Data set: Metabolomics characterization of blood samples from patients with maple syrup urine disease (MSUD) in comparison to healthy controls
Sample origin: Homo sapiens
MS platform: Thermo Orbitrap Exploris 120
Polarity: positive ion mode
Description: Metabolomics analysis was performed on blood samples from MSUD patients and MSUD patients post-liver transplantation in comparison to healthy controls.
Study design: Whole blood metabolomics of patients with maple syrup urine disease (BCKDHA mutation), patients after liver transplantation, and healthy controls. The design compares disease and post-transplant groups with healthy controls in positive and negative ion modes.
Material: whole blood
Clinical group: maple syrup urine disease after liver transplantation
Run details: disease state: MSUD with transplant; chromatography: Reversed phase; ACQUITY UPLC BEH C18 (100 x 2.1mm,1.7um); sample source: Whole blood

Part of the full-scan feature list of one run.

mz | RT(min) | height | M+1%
74.096 | 2.27 | 8.2e6 | -
102.128 | 2.27 | 6.5e6 | -
522.356 | 2.29 | 3.8e6 | 27
182.985 | 2.32 | 3.0e6 | 6
110.020 | 2.33 | 6.4e6 | -
98.512 | 2.33 | 3.2e6 | -
600.469 | 2.33 | 1.7e6 | 36
556.442 | 2.34 | 2.9e6 | 31
184.986 | 2.34 | 2.6e6 | 6
111.020 | 2.34 | 2.2e6 | -
512.416 | 2.34 | 4.6e6 | 29
74.096 | 2.35 | 8.4e6 | -
144.982 | 2.35 | 5.0e6 | 5
468.390 | 2.35 | 4.0e6 | 25
124.087 | 2.35 | 3.2e6 | -
424.363 | 2.35 | 2.6e6 | 24
380.337 | 2.35 | 1.8e6 | 20
782.570 | 2.35 | 4.1e6 | 50
80.050 | 2.35 | 3.3e6 | -
102.128 | 2.37 | 7.7e6 | -
74.096 | 2.38 | 8.3e6 | -
202.078 | 2.40 | 1.7e6 | -
124.087 | 2.42 | 3.2e6 | -
101.071 | 2.42 | 1.7e6 | -
74.097 | 2.42 | 8.4e6 | -
80.050 | 2.44 | 3.8e6 | -
570.458 | 2.45 | 1.9e6 | 32
130.159 | 2.45 | 1.7e6 | -
74.096 | 2.45 | 8.4e6 | -
526.432 | 2.46 | 3.4e6 | 29
102.128 | 2.47 | 8.0e6 | -
482.405 | 2.47 | 5.3e6 | -
74.097 | 2.47 | 8.1e6 | -
438.379 | 2.47 | 6.2e6 | 26
394.353 | 2.47 | 3.7e6 | 23
443.334 | 2.47 | 2.1e6 | 23
422.384 | 2.47 | 1.7e6 | 26
102.128 | 2.48 | 7.9e6 | -
88.112 | 2.48 | 1.9e6 | -
202.078 | 2.48 | 1.8e6 | -
256.264 | 2.49 | 3.9e6 | -
80.050 | 2.50 | 3.7e6 | -
124.087 | 2.50 | 3.3e6 | -
130.159 | 2.50 | 1.7e6 | -
202.078 | 2.50 | 1.7e6 | -
102.128 | 2.52 | 7.8e6 | -
80.050 | 2.52 | 3.7e6 | -
124.087 | 2.52 | 3.2e6 | -
102.128 | 2.53 | 7.2e6 | -
74.096 | 2.55 | 9.0e6 | -
124.087 | 2.56 | 3.0e6 | -
759.573 | 2.56 | 4.9e6 | 43
74.097 | 2.58 | 9.2e6 | -
81.045 | 2.58 | 3.3e6 | -
74.096 | 2.59 | 9.6e6 | -
102.128 | 2.59 | 7.3e6 | -
758.570 | 2.61 | 1.0e7 | -
408.368 | 2.61 | 2.2e6 | 23
74.096 | 2.61 | 1.0e7 | -
102.128 | 2.61 | 8.0e6 | -
80.050 | 2.61 | 3.7e6 | 4
144.982 | 2.61 | 3.4e6 | -
124.087 | 2.61 | 3.3e6 | -
102.128 | 2.63 | 8.0e6 | -
102.128 | 2.65 | 7.7e6 | -
81.045 | 2.65 | 3.1e6 | -
74.096 | 2.66 | 1.1e7 | -
80.050 | 2.66 | 3.8e6 | -
81.045 | 2.66 | 3.5e6 | -
102.128 | 2.67 | 8.0e6 | -
102.128 | 2.68 | 7.6e6 | -
124.087 | 2.68 | 3.2e6 | -
780.552 | 2.70 | 2.5e6 | 47
74.096 | 2.71 | 1.0e7 | -
81.045 | 2.71 | 3.4e6 | -
80.050 | 2.71 | 3.4e6 | -
130.159 | 2.73 | 1.7e6 | -
81.045 | 2.74 | 4.5e6 | -
124.087 | 2.74 | 3.6e6 | -
74.097 | 2.75 | 1.1e7 | -
74.096 | 2.76 | 1.1e7 | -
102.128 | 2.76 | 7.5e6 | -
784.586 | 2.77 | 1.9e6 | 48
524.371 | 2.77 | 2.3e6 | 30
102.128 | 2.78 | 8.1e6 | -
80.050 | 2.79 | 3.3e6 | -
102.128 | 2.80 | 8.1e6 | -
74.096 | 2.81 | 1.2e7 | -
81.045 | 2.82 | 3.8e6 | -
74.096 | 2.84 | 1.1e7 | -
124.087 | 2.84 | 3.3e6 | -
80.050 | 2.84 | 3.1e6 | -
144.982 | 2.84 | 3.0e6 | -
74.096 | 2.85 | 1.0e7 | -
102.128 | 2.85 | 7.9e6 | -
102.128 | 2.86 | 8.7e6 | -
88.112 | 2.86 | 1.7e6 | -
81.045 | 2.87 | 3.3e6 | -
88.112 | 2.88 | 1.7e6 | -
74.096 | 2.88 | 1.2e7 | -
